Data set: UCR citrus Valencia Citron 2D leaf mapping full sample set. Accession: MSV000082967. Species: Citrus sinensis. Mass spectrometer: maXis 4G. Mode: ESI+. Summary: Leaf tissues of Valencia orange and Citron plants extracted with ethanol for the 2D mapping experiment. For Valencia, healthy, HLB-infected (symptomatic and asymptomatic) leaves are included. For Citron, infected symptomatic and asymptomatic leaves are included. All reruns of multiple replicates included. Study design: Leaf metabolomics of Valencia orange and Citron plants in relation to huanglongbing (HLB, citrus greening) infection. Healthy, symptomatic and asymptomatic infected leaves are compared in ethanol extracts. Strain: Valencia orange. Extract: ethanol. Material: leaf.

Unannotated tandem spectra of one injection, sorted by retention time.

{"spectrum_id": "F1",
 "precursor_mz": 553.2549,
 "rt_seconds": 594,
 "peaks": {"223.081": 0.054,"267.051": 0.052,"323.161": 0.058,"413.193": 0.045,"419.177": 0.095,"427.275": 0.043,"513.274": 0.123,"528.981": 0.048,"551.267": 0.078,"553.257": 1.000}}

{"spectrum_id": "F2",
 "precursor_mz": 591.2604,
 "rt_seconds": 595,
 "peaks": {"429.217": 0.104,"432.202": 0.080,"444.227": 0.137,"473.234": 0.180,"487.238": 0.162,"531.243": 0.180,"532.247": 0.115,"575.260": 0.084,"589.232": 0.087,"591.260": 1.000}}

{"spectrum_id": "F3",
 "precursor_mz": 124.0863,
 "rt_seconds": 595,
 "peaks": {"116.970": 0.134,"124.086": 1.000}}

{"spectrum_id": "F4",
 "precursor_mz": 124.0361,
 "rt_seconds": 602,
 "peaks": {"82.024": 0.474,"82.920": 0.305,"99.944": 0.305,"121.966": 0.373,"124.036": 1.000}}

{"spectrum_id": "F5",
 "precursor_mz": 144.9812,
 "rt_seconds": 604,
 "peaks": {"84.958": 0.058,"104.889": 0.060,"121.965": 1.000,"122.966": 0.043,"131.961": 0.289,"133.949": 0.060,"135.967": 0.041,"144.979": 0.610}}

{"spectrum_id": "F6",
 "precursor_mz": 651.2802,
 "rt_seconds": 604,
 "peaks": {"436.225": 0.112,"444.198": 0.124,"514.191": 0.217,"528.219": 0.116,"533.232": 0.128,"573.249": 1.000,"574.255": 0.248,"602.264": 0.143,"633.274": 0.647,"651.273": 0.128}}

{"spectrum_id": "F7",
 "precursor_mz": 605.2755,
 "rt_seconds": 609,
 "peaks": {"445.212": 0.067,"445.231": 0.073,"459.212": 0.086,"473.228": 0.089,"474.246": 0.090,"487.253": 0.125,"488.245": 0.057,"531.234": 0.080,"533.251": 0.221,"605.274": 1.000}}

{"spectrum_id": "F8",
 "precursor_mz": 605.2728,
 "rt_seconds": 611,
 "peaks": {"459.210": 0.039,"459.248": 0.034,"474.234": 0.055,"487.242": 0.086,"488.256": 0.033,"515.243": 0.031,"531.232": 0.079,"532.247": 0.055,"533.255": 0.111,"605.275": 1.000}}

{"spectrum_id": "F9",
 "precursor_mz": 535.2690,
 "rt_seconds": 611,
 "peaks": {"405.209": 0.122,"419.229": 0.080,"420.232": 0.093,"433.203": 0.181,"435.260": 0.103,"447.215": 0.110,"507.276": 0.161,"508.283": 0.067,"533.251": 0.102,"535.269": 1.000}}

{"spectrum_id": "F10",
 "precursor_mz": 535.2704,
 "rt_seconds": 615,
 "peaks": {"391.184": 0.046,"419.220": 0.101,"433.205": 0.075,"434.211": 0.044,"434.245": 0.049,"435.247": 0.100,"447.217": 0.130,"448.228": 0.063,"492.251": 0.044,"535.270": 1.000}}

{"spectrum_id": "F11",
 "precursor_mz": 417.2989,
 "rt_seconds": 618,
 "peaks": {"276.210": 0.082,"356.145": 0.047,"359.110": 0.067,"381.947": 0.122,"399.288": 0.157,"400.286": 0.067,"405.743": 0.086,"417.297": 1.000}}

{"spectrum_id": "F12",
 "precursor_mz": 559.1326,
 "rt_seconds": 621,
 "peaks": {"225.073": 0.059,"297.080": 0.066,"299.084": 0.070,"371.101": 0.098,"372.095": 0.061,"373.098": 0.088,"374.107": 0.085,"507.361": 0.061,"546.540": 0.070,"559.133": 1.000}}

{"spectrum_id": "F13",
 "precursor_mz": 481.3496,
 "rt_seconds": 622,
 "peaks": {"173.141": 0.043,"298.072": 0.036,"341.169": 0.036,"348.962": 0.042,"353.020": 0.042,"374.072": 0.052,"415.946": 0.039,"462.394": 0.039,"478.081": 0.042,"481.346": 1.000}}

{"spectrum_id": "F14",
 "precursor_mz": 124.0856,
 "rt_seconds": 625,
 "peaks": {"123.068": 0.065,"123.092": 0.114,"123.908": 0.056,"123.970": 0.108,"124.037": 0.408,"124.086": 1.000}}

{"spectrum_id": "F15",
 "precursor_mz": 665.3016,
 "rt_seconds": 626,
 "peaks": {"390.218": 0.103,"429.203": 0.145,"473.203": 0.115,"491.210": 0.103,"501.240": 0.133,"573.246": 1.000,"574.250": 0.275,"647.285": 0.517,"648.296": 0.109,"665.298": 0.287}}

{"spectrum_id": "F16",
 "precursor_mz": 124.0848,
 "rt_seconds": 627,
 "peaks": {"83.061": 0.054,"113.963": 0.060,"124.085": 1.000}}

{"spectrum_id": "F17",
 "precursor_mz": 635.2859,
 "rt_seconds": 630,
 "peaks": {"405.192": 0.082,"474.210": 0.085,"475.220": 0.072,"547.284": 0.057,"575.264": 0.236,"576.286": 0.129,"596.283": 0.054,"607.273": 0.086,"632.452": 0.064,"635.287": 1.000}}

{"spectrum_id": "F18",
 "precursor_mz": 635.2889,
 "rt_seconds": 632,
 "peaks": {"417.177": 0.075,"419.231": 0.066,"446.192": 0.075,"461.196": 0.077,"487.207": 0.078,"547.234": 0.113,"547.264": 0.086,"575.262": 0.195,"607.284": 0.093,"635.286": 1.000}}

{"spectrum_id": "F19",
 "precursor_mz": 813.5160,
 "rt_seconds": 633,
 "peaks": {"132.003": 0.073,"256.826": 0.068,"335.256": 0.057,"498.227": 0.055,"519.283": 0.083,"520.294": 0.127,"591.294": 0.068,"683.494": 0.062,"778.260": 0.095,"813.510": 1.000}}

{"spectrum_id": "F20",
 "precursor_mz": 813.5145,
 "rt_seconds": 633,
 "peaks": {"191.189": 0.032,"208.919": 0.037,"385.175": 0.044,"505.548": 0.034,"519.292": 0.152,"612.462": 0.050,"634.613": 0.041,"660.007": 0.032,"811.013": 0.042,"813.512": 1.000}}

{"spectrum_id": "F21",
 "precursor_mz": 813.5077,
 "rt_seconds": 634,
 "peaks": {"110.104": 0.069,"147.110": 0.096,"335.261": 0.060,"427.279": 0.053,"499.356": 0.077,"519.293": 0.261,"535.283": 0.196,"743.430": 0.067,"759.856": 0.060,"813.509": 1.000}}

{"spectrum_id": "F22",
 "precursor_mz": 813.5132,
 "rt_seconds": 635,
 "peaks": {"133.099": 0.054,"150.057": 0.037,"483.359": 0.039,"508.231": 0.033,"519.295": 0.079,"535.295": 0.099,"612.473": 0.040,"716.234": 0.034,"811.007": 0.036,"813.513": 1.000}}

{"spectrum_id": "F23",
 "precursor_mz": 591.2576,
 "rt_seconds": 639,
 "peaks": {"391.186": 0.063,"434.202": 0.075,"435.210": 0.078,"459.180": 0.080,"490.203": 0.092,"517.224": 0.335,"518.226": 0.071,"563.267": 0.358,"564.270": 0.262,"591.260": 1.000}}

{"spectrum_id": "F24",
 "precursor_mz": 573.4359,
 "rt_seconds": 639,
 "peaks": {"141.128": 0.079,"225.073": 0.094,"312.872": 0.087,"331.821": 0.071,"400.285": 0.055,"484.852": 0.075,"501.073": 0.098,"570.535": 0.055,"571.259": 0.094,"573.433": 1.000}}

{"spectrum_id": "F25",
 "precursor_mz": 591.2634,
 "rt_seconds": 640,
 "peaks": {"407.217": 0.080,"420.194": 0.067,"431.178": 0.069,"445.177": 0.066,"460.190": 0.122,"517.236": 0.214,"518.235": 0.088,"563.264": 0.758,"564.259": 0.141,"591.264": 1.000}}

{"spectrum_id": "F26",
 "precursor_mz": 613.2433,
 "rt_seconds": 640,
 "peaks": {"156.069": 0.075,"284.082": 0.059,"408.901": 0.066,"438.301": 0.047,"438.843": 0.044,"445.670": 0.069,"526.055": 0.078,"541.141": 0.072,"611.464": 0.103,"613.238": 1.000}}

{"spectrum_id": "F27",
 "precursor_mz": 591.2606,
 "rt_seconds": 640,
 "peaks": {"421.209": 0.098,"435.215": 0.190,"436.218": 0.122,"447.198": 0.095,"517.223": 0.342,"518.237": 0.149,"563.253": 0.413,"564.266": 0.247,"565.268": 0.122,"591.262": 1.000}}

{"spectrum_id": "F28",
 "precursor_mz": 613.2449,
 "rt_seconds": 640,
 "peaks": {"111.079": 0.087,"123.043": 0.068,"153.056": 0.102,"159.123": 0.083,"253.199": 0.076,"273.180": 0.106,"361.144": 0.079,"438.914": 0.068,"448.215": 0.091,"613.246": 1.000}}

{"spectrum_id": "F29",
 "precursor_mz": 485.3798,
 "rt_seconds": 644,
 "peaks": {"117.072": 0.040,"173.115": 0.062,"229.146": 0.047,"232.973": 0.031,"332.896": 0.040,"337.899": 0.033,"467.376": 0.038,"481.774": 0.033,"483.390": 0.080,"485.380": 1.000}}

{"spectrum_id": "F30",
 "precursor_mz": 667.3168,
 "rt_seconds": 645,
 "peaks": {"351.210": 0.116,"420.227": 0.133,"452.220": 0.133,"503.241": 0.133,"504.247": 0.140,"537.248": 0.142,"565.247": 1.000,"566.251": 0.265,"663.488": 0.102,"667.314": 0.645}}

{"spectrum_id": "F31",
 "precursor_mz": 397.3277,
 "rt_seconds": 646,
 "peaks": {"287.102": 0.072,"347.293": 0.090,"395.193": 0.072,"397.329": 1.000}}

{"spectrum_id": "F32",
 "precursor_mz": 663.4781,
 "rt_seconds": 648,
 "peaks": {"231.213": 0.116,"315.276": 0.101,"349.197": 0.127,"351.159": 0.108,"406.230": 0.093,"407.239": 0.243,"439.066": 0.093,"565.269": 0.093,"661.404": 0.112,"663.480": 1.000}}

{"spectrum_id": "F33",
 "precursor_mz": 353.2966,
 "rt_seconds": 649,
 "peaks": {"105.033": 0.090,"139.964": 0.095,"198.995": 0.092,"221.065": 0.101,"295.284": 0.098,"313.305": 0.092,"331.302": 0.500,"332.295": 0.104,"351.172": 0.110,"353.300": 1.000}}

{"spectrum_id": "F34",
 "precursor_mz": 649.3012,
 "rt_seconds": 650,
 "peaks": {"431.184": 0.090,"446.214": 0.079,"461.207": 0.060,"474.206": 0.080,"475.223": 0.095,"501.228": 0.079,"575.269": 0.211,"576.265": 0.096,"621.309": 0.101,"649.305": 1.000}}

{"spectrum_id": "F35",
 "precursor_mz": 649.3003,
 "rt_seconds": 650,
 "peaks": {"418.202": 0.044,"446.215": 0.048,"447.220": 0.068,"473.234": 0.049,"547.264": 0.074,"575.260": 0.231,"576.265": 0.055,"578.269": 0.053,"621.299": 0.082,"649.302": 1.000}}

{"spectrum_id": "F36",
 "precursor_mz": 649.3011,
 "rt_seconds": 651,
 "peaks": {"433.200": 0.047,"447.209": 0.060,"474.204": 0.068,"475.215": 0.049,"547.238": 0.058,"547.268": 0.091,"575.266": 0.227,"576.274": 0.105,"621.300": 0.076,"649.301": 1.000}}

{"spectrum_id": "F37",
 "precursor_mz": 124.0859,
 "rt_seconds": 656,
 "peaks": {"115.963": 0.067,"124.086": 1.000}}

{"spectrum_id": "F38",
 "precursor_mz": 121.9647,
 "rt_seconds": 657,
 "peaks": {"120.010": 0.138,"121.964": 1.000}}

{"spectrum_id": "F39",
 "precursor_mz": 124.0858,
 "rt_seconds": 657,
 "peaks": {"83.061": 0.125,"124.087": 1.000}}

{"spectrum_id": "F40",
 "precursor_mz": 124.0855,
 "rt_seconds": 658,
 "peaks": {"84.953": 0.043,"105.949": 0.053,"124.086": 1.000}}

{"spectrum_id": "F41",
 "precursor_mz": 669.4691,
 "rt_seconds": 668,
 "peaks": {"97.061": 0.110,"149.097": 0.099,"317.177": 0.148,"317.202": 0.167,"319.227": 0.174,"493.241": 0.091,"543.437": 0.099,"585.042": 0.095,"667.448": 0.534,"669.471": 1.000}}

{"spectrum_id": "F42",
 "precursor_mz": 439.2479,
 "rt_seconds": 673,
 "peaks": {"123.040": 0.058,"203.024": 0.056,"223.088": 0.053,"233.945": 0.070,"413.924": 0.035,"437.212": 0.049,"439.251": 1.000}}

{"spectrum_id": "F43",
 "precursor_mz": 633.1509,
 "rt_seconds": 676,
 "peaks": {"223.064": 0.073,"225.037": 0.068,"226.038": 0.047,"227.041": 0.052,"299.074": 0.065,"356.080": 0.052,"357.067": 0.119,"372.090": 0.044,"628.160": 0.053,"633.148": 1.000}}

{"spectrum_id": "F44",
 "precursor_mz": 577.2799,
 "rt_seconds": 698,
 "peaks": {"391.188": 0.040,"406.215": 0.030,"421.236": 0.069,"461.191": 0.058,"476.222": 0.029,"503.241": 0.180,"504.245": 0.104,"549.285": 0.232,"550.288": 0.102,"577.282": 1.000}}

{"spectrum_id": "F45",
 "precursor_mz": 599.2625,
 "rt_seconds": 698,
 "peaks": {"110.100": 0.099,"177.017": 0.114,"191.014": 0.073,"194.107": 0.106,"199.116": 0.088,"285.813": 0.077,"483.179": 0.073,"526.198": 0.088,"566.293": 0.095,"599.262": 1.000}}

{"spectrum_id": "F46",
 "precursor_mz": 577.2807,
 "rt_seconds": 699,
 "peaks": {"421.233": 0.128,"446.213": 0.072,"461.200": 0.081,"476.221": 0.083,"477.230": 0.063,"503.243": 0.164,"504.253": 0.092,"549.285": 0.276,"550.291": 0.162,"577.281": 1.000}}

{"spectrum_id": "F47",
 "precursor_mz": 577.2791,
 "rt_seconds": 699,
 "peaks": {"278.007": 0.084,"406.217": 0.138,"434.928": 0.084,"461.195": 0.084,"489.222": 0.112,"503.253": 0.090,"504.242": 0.098,"549.288": 0.449,"550.290": 0.202,"577.278": 1.000}}

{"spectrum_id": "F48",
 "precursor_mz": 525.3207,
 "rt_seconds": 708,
 "peaks": {"131.018": 0.031,"153.991": 0.029,"168.049": 0.048,"179.059": 0.036,"184.888": 0.029,"185.899": 0.030,"292.830": 0.042,"321.991": 0.032,"351.952": 0.038,"525.318": 1.000}}

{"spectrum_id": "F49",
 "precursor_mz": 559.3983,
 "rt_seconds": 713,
 "peaks": {"254.959": 0.080,"303.146": 0.094,"342.976": 0.070,"375.182": 0.070,"447.214": 0.115,"447.243": 0.118,"448.211": 0.077,"520.299": 0.108,"535.309": 0.073,"559.395": 1.000}}

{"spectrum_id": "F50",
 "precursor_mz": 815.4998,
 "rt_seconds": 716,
 "peaks": {"133.102": 0.627,"259.207": 1.000,"260.209": 0.211,"313.275": 0.559,"314.275": 0.206,"334.246": 0.247,"539.292": 0.206,"559.266": 0.344,"589.486": 0.356,"815.505": 0.482}}

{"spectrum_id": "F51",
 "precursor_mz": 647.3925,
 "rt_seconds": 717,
 "peaks": {"119.083": 0.012,"121.089": 0.009,"125.110": 0.011,"333.238": 0.009,"393.294": 0.009,"399.384": 0.014,"518.396": 0.010,"591.916": 0.013,"645.477": 0.059,"647.393": 1.000}}

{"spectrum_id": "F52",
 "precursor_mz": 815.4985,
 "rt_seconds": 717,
 "peaks": {"85.097": 0.227,"173.134": 0.283,"239.233": 0.252,"257.246": 0.273,"259.204": 1.000,"313.273": 0.692,"314.282": 0.278,"333.243": 0.268,"589.486": 0.823,"590.484": 0.788}}

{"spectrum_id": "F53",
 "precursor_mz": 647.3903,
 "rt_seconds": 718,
 "peaks": {"119.086": 0.041,"287.185": 0.027,"333.204": 0.025,"519.408": 0.035,"531.411": 0.026,"625.404": 0.040,"626.405": 0.031,"644.427": 0.031,"645.469": 0.264,"647.388": 1.000}}

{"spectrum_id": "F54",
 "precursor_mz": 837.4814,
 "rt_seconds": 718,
 "peaks": {"323.037": 0.127,"353.266": 0.176,"353.297": 0.131,"373.239": 0.176,"542.222": 0.131,"590.490": 0.163,"611.467": 0.547,"612.467": 0.269,"613.462": 0.151,"837.487": 1.000}}

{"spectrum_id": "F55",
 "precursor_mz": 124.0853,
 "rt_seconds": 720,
 "peaks": {"83.059": 0.027,"100.942": 0.010,"124.086": 1.000}}

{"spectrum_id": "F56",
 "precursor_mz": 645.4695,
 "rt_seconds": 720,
 "peaks": {"162.906": 0.087,"168.036": 0.075,"183.041": 0.078,"205.057": 0.099,"220.963": 0.096,"279.186": 0.069,"333.207": 0.198,"346.982": 0.084,"643.540": 0.078,"645.470": 1.000}}

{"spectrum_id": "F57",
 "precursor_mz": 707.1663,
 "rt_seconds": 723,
 "peaks": {"149.039": 0.032,"225.039": 0.060,"225.065": 0.042,"285.006": 0.029,"301.065": 0.036,"304.826": 0.029,"307.850": 0.033,"431.814": 0.031,"446.134": 0.032,"707.167": 1.000}}

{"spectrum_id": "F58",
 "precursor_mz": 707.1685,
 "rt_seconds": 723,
 "peaks": {"225.034": 0.026,"225.060": 0.028,"265.186": 0.024,"357.064": 0.029,"371.093": 0.049,"373.109": 0.028,"375.103": 0.029,"431.068": 0.024,"447.118": 0.033,"707.168": 1.000}}

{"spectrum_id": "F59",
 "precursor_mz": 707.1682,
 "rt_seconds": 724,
 "peaks": {"267.996": 0.025,"285.005": 0.040,"301.048": 0.039,"358.064": 0.057,"363.040": 0.026,"397.146": 0.033,"542.574": 0.029,"646.471": 0.026,"693.501": 0.029,"707.170": 1.000}}

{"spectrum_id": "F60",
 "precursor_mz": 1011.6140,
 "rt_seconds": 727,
 "peaks": {"149.065": 0.025,"187.119": 0.022,"219.174": 0.126,"220.178": 0.039,"251.119": 0.021,"441.300": 0.039,"527.309": 0.028,"922.534": 0.028,"1009.598": 0.034,"1011.619": 1.000}}

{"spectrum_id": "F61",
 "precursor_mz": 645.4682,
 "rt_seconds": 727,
 "peaks": {"132.983": 0.035,"140.066": 0.033,"149.133": 0.035,"282.251": 0.030,"333.201": 0.049,"333.227": 0.033,"334.201": 0.045,"389.231": 0.066,"519.401": 0.110,"645.472": 1.000}}

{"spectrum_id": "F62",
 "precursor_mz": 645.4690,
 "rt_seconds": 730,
 "peaks": {"83.084": 0.081,"193.077": 0.076,"283.119": 0.069,"333.204": 0.207,"389.232": 0.089,"441.295": 0.121,"519.412": 0.278,"563.401": 0.106,"643.396": 0.089,"645.470": 1.000}}

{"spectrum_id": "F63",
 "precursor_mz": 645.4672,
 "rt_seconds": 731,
 "peaks": {"271.187": 0.056,"309.198": 0.046,"333.204": 0.041,"389.232": 0.062,"404.998": 0.039,"519.407": 0.160,"584.100": 0.045,"589.425": 0.035,"643.378": 0.050,"645.465": 1.000}}

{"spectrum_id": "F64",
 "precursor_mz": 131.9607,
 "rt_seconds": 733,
 "peaks": {"97.006": 0.046,"100.010": 0.088,"109.014": 0.180,"115.962": 0.084,"121.965": 1.000,"123.967": 0.188,"131.959": 0.151}}

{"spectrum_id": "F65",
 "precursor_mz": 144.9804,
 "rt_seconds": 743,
 "peaks": {"121.965": 1.000,"123.962": 0.041,"131.961": 0.140,"144.980": 0.309}}

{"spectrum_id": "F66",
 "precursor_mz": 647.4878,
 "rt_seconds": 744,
 "peaks": {"139.143": 0.027,"255.931": 0.027,"335.218": 0.049,"391.240": 0.029,"392.251": 0.025,"430.997": 0.027,"519.402": 0.075,"520.420": 0.039,"645.469": 0.072,"647.488": 1.000}}

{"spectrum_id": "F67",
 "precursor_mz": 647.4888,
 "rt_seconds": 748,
 "peaks": {"140.897": 0.077,"262.970": 0.098,"283.163": 0.083,"360.935": 0.086,"391.246": 0.102,"459.303": 0.114,"519.410": 0.105,"644.473": 0.095,"645.512": 0.092,"647.488": 1.000}}

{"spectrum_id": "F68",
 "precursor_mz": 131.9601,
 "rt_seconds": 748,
 "peaks": {"97.010": 0.112,"109.013": 0.079,"121.966": 1.000,"131.962": 0.179}}

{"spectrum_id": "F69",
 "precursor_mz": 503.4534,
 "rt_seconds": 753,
 "peaks": {"168.038": 0.063,"173.979": 0.110,"185.881": 0.072,"221.076": 0.060,"224.095": 0.066,"283.116": 0.066,"311.142": 0.066,"336.074": 0.060,"501.348": 0.091,"503.456": 1.000}}

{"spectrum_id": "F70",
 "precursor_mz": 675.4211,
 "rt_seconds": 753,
 "peaks": {"119.086": 0.026,"121.091": 0.025,"149.023": 0.030,"241.145": 0.050,"251.125": 0.026,"335.184": 0.030,"413.285": 0.029,"640.452": 0.026,"672.451": 0.037,"675.426": 1.000}}

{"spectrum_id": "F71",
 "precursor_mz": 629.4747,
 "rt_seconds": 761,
 "peaks": {"107.962": 0.055,"190.894": 0.065,"238.148": 0.055,"299.201": 0.093,"359.254": 0.060,"406.057": 0.073,"475.175": 0.063,"589.418": 0.075,"625.913": 0.080,"629.475": 1.000}}

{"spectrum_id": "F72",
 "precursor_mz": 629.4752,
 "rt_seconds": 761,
 "peaks": {"80.948": 0.119,"115.083": 0.173,"123.036": 0.097,"192.915": 0.133,"331.207": 0.221,"373.228": 0.128,"488.830": 0.119,"574.474": 0.230,"615.181": 0.115,"629.474": 1.000}}

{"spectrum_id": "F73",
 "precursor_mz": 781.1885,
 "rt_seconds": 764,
 "peaks": {"285.013": 0.060,"299.061": 0.158,"300.066": 0.053,"372.108": 0.091,"373.099": 0.113,"467.380": 0.057,"653.480": 0.053,"777.465": 0.056,"779.483": 0.172,"781.189": 1.000}}

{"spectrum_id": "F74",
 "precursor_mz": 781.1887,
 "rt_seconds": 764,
 "peaks": {"223.060": 0.042,"299.064": 0.038,"300.066": 0.046,"355.068": 0.058,"357.073": 0.042,"371.101": 0.081,"372.104": 0.084,"373.094": 0.069,"779.486": 0.091,"781.188": 1.000}}

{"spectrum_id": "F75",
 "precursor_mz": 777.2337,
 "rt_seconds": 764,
 "peaks": {"225.047": 0.587,"281.046": 0.233,"285.010": 0.240,"297.081": 0.379,"299.060": 1.000,"355.065": 0.306,"356.064": 0.233,"371.104": 0.646,"372.101": 0.366,"445.115": 0.233}}

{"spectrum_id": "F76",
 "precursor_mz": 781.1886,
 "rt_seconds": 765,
 "peaks": {"223.061": 0.054,"285.013": 0.066,"299.059": 0.081,"371.113": 0.051,"372.100": 0.052,"373.096": 0.052,"431.093": 0.066,"653.477": 0.070,"779.486": 0.107,"781.188": 1.000}}

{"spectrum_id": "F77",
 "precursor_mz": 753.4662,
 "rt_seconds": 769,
 "peaks": {"152.966": 0.146,"163.112": 0.190,"314.292": 0.173,"412.783": 0.119,"477.834": 0.119,"627.461": 0.456,"628.460": 0.128,"629.483": 0.177,"751.463": 0.119,"753.471": 1.000}}

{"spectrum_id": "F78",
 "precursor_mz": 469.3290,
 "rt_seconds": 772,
 "peaks": {"123.033": 0.064,"162.898": 0.055,"215.999": 0.106,"282.294": 0.049,"287.213": 0.051,"322.243": 0.053,"378.197": 0.077,"429.289": 0.055,"448.364": 0.060,"469.327": 1.000}}

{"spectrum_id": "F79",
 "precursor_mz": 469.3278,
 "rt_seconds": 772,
 "peaks": {"113.131": 0.082,"123.078": 0.088,"189.023": 0.088,"197.120": 0.100,"274.082": 0.085,"284.808": 0.126,"355.293": 0.085,"416.673": 0.082,"456.228": 0.085,"469.333": 1.000}}

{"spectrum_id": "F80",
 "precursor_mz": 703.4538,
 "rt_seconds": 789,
 "peaks": {"119.082": 0.028,"129.053": 0.017,"140.094": 0.012,"169.058": 0.018,"210.050": 0.013,"254.826": 0.013,"338.965": 0.014,"437.192": 0.014,"682.469": 0.029,"703.453": 1.000}}

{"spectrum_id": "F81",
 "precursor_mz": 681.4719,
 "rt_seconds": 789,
 "peaks": {"111.044": 0.091,"115.962": 0.050,"117.073": 0.048,"119.084": 1.000,"120.087": 0.183,"143.085": 0.048,"207.101": 0.048,"349.789": 0.050,"578.334": 0.053,"681.469": 0.166}}

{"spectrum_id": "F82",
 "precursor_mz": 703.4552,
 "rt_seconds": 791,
 "peaks": {"277.169": 0.029,"419.229": 0.030,"453.339": 0.029,"500.335": 0.039,"587.546": 0.042,"589.497": 0.030,"626.024": 0.031,"683.491": 0.029,"701.447": 0.046,"703.453": 1.000}}

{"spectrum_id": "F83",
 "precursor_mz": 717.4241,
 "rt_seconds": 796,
 "peaks": {"193.159": 0.098,"216.084": 0.088,"337.270": 0.158,"413.179": 0.105,"497.278": 0.597,"498.292": 0.112,"499.285": 0.246,"597.828": 0.116,"715.623": 0.081,"717.428": 1.000}}

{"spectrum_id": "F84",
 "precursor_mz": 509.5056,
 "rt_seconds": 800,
 "peaks": {"226.215": 0.243,"253.262": 0.141,"254.251": 0.677,"281.296": 0.141,"282.277": 0.939,"283.284": 0.178,"299.314": 0.193,"309.323": 0.115,"310.310": 0.120,"509.508": 1.000}}

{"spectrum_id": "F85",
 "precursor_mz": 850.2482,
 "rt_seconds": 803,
 "peaks": {"223.064": 0.682,"225.042": 0.789,"281.049": 0.512,"285.008": 0.508,"286.002": 0.442,"299.061": 1.000,"341.021": 0.417,"355.068": 0.926,"356.069": 0.434,"371.097": 0.752}}

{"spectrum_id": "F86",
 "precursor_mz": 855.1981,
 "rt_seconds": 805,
 "peaks": {"223.060": 0.934,"285.006": 0.767,"355.068": 0.956,"356.064": 0.545,"357.068": 0.645,"372.096": 1.000,"373.103": 0.611,"429.081": 0.822,"446.137": 0.511,"851.521": 0.534}}

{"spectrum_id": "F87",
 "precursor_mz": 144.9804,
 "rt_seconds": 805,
 "peaks": {"121.964": 1.000,"123.965": 0.055,"131.960": 0.225,"144.981": 0.294}}

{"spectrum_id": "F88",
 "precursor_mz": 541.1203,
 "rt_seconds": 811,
 "peaks": {"94.071": 0.038,"193.005": 0.038,"195.097": 0.047,"299.062": 0.042,"300.058": 0.058,"301.070": 0.038,"335.797": 0.038,"417.038": 0.044,"521.129": 0.050,"541.120": 1.000}}

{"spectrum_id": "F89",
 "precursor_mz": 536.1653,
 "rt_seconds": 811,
 "peaks": {"149.045": 0.354,"281.052": 0.271,"282.276": 0.262,"299.062": 1.000,"300.059": 0.458,"344.975": 0.301,"415.036": 0.437,"503.101": 0.480,"504.113": 0.266,"505.122": 0.271}}

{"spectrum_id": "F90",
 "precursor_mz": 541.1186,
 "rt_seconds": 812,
 "peaks": {"167.052": 0.053,"215.996": 0.043,"283.051": 0.067,"300.055": 0.071,"301.059": 0.080,"505.114": 0.069,"538.162": 0.052,"539.159": 0.041,"539.273": 0.039,"541.118": 1.000}}

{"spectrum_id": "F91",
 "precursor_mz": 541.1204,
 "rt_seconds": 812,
 "peaks": {"123.044": 0.129,"191.900": 0.109,"282.273": 0.086,"299.055": 0.086,"301.061": 0.302,"466.758": 0.077,"518.860": 0.082,"519.139": 0.082,"538.543": 0.090,"541.120": 1.000}}

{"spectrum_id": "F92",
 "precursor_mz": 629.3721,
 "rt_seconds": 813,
 "peaks": {"153.049": 0.119,"168.036": 0.158,"310.066": 0.149,"390.119": 0.139,"459.269": 0.104,"572.319": 0.099,"587.960": 0.089,"609.395": 0.114,"609.460": 0.119,"629.373": 1.000}}

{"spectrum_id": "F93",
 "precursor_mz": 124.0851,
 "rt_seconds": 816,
 "peaks": {"83.055": 0.026,"105.947": 0.006,"108.054": 0.009,"121.984": 0.016,"124.085": 1.000}}

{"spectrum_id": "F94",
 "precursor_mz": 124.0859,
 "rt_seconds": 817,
 "peaks": {"83.056": 0.021,"124.086": 1.000}}

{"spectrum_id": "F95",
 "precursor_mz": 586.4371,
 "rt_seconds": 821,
 "peaks": {"250.062": 0.241,"306.120": 0.293,"362.188": 0.260,"363.195": 0.122,"418.250": 0.363,"428.257": 0.138,"474.315": 1.000,"475.307": 0.293,"530.376": 0.743,"586.445": 0.543}}

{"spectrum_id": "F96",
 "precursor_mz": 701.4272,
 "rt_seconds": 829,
 "peaks": {"228.148": 0.056,"363.177": 0.042,"645.368": 1.000,"646.369": 0.417,"647.378": 0.114,"701.424": 0.107}}

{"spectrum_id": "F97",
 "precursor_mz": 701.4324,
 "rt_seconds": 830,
 "peaks": {"123.041": 0.082,"228.144": 0.117,"233.037": 0.073,"309.156": 0.073,"363.163": 0.067,"533.234": 0.085,"624.384": 0.067,"645.367": 1.000,"646.369": 0.198,"647.377": 0.140}}

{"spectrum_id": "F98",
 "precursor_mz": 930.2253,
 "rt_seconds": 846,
 "peaks": {"170.049": 0.181,"225.038": 0.238,"287.007": 0.225,"355.067": 0.264,"357.069": 0.405,"373.101": 0.207,"429.095": 0.269,"431.088": 0.207,"445.117": 0.269,"930.221": 1.000}}

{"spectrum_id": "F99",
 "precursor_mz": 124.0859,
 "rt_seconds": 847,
 "peaks": {"83.058": 0.016,"100.944": 0.015,"124.085": 1.000}}

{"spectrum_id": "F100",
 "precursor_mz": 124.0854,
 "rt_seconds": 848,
 "peaks": {"122.969": 0.007,"123.067": 0.013,"123.091": 0.126,"123.888": 0.005,"123.962": 0.104,"124.037": 0.074,"124.086": 1.000}}

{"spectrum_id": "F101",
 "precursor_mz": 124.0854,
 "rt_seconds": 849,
 "peaks": {"83.057": 0.012,"124.085": 1.000}}

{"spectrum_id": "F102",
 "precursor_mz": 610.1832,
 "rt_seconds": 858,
 "peaks": {"239.093": 0.304,"281.052": 0.134,"285.007": 0.143,"299.063": 0.203,"355.069": 1.000,"356.071": 0.230,"357.066": 0.207,"373.083": 0.213,"559.509": 0.228,"610.179": 0.859}}

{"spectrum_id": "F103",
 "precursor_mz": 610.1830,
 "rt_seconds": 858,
 "peaks": {"239.095": 0.242,"281.050": 0.129,"285.009": 0.182,"299.061": 0.314,"300.065": 0.143,"355.069": 1.000,"356.069": 0.298,"357.070": 0.192,"559.515": 0.210,"610.182": 0.990}}

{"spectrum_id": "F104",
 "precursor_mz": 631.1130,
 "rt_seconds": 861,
 "peaks": {"151.070": 0.094,"195.094": 0.114,"264.963": 0.109,"267.121": 0.099,"280.980": 0.109,"496.978": 0.104,"507.382": 0.114,"628.405": 0.144,"629.552": 0.099,"631.112": 1.000}}

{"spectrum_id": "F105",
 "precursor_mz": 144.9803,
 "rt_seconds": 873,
 "peaks": {"121.965": 1.000,"131.960": 0.222,"144.981": 0.438}}

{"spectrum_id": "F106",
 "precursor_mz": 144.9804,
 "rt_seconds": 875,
 "peaks": {"121.965": 1.000,"123.963": 0.057,"131.960": 0.230,"144.980": 0.465}}

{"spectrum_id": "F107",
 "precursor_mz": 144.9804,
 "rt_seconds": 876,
 "peaks": {"121.964": 1.000,"123.962": 0.051,"131.960": 0.247,"144.980": 0.448}}

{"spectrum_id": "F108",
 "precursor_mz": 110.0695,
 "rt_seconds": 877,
 "peaks": {"88.003": 0.052,"92.049": 0.043,"93.003": 0.077,"97.011": 0.050,"110.070": 1.000}}

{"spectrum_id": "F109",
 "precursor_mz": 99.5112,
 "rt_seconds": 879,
 "peaks": {"78.998": 0.208,"79.998": 0.050,"83.993": 0.071,"88.004": 0.662,"88.116": 0.051,"89.002": 0.207,"93.002": 0.041,"97.008": 1.000,"98.005": 0.551}}

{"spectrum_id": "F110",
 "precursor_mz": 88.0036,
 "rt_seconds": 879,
 "peaks": {"87.003": 1.000,"87.056": 0.969,"88.003": 0.812,"88.110": 0.844}}

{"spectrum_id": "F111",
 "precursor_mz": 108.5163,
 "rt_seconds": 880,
 "peaks": {"78.000": 0.129,"78.998": 0.284,"88.002": 0.142,"89.949": 0.138,"96.009": 0.142,"97.008": 0.112,"98.012": 1.000,"99.006": 0.138,"106.013": 0.121,"107.014": 0.185}}

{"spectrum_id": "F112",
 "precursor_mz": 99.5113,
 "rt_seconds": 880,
 "peaks": {"78.997": 0.094,"88.003": 0.604,"89.001": 0.162,"97.009": 1.000,"98.005": 0.161}}

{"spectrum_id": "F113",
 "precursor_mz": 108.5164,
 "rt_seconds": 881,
 "peaks": {"77.998": 0.121,"87.001": 1.000,"94.011": 0.107,"96.008": 0.695,"97.010": 0.170,"98.014": 0.412,"99.015": 0.100,"99.946": 0.138,"105.016": 0.187,"106.012": 0.145}}

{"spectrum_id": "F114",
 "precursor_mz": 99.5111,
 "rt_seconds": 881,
 "peaks": {"74.937": 0.057,"78.997": 0.060,"83.993": 0.047,"87.001": 0.054,"88.003": 0.224,"89.002": 0.254,"91.002": 0.047,"97.008": 1.000,"97.110": 0.079,"98.006": 0.387}}

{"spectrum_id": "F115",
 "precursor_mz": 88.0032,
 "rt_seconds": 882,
 "peaks": {"82.994": 0.380,"85.007": 0.414,"86.003": 1.000,"88.002": 0.380}}

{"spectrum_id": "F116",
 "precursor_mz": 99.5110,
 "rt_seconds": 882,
 "peaks": {"74.939": 0.086,"77.999": 0.089,"87.003": 0.821,"88.003": 0.355,"89.004": 0.160,"96.007": 0.340,"96.025": 0.053,"97.008": 1.000,"97.027": 0.230,"98.005": 0.323}}

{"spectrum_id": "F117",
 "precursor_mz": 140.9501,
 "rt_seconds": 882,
 "peaks": {"96.971": 0.044,"98.974": 0.265,"108.956": 0.066,"113.962": 0.102,"128.947": 0.045,"128.964": 0.045,"130.968": 0.101,"132.972": 0.047,"134.990": 0.073,"140.950": 1.000}}

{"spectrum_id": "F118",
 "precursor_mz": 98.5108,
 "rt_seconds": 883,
 "peaks": {"77.997": 0.092,"87.003": 1.000,"88.003": 0.207,"96.008": 0.461,"97.008": 0.401}}
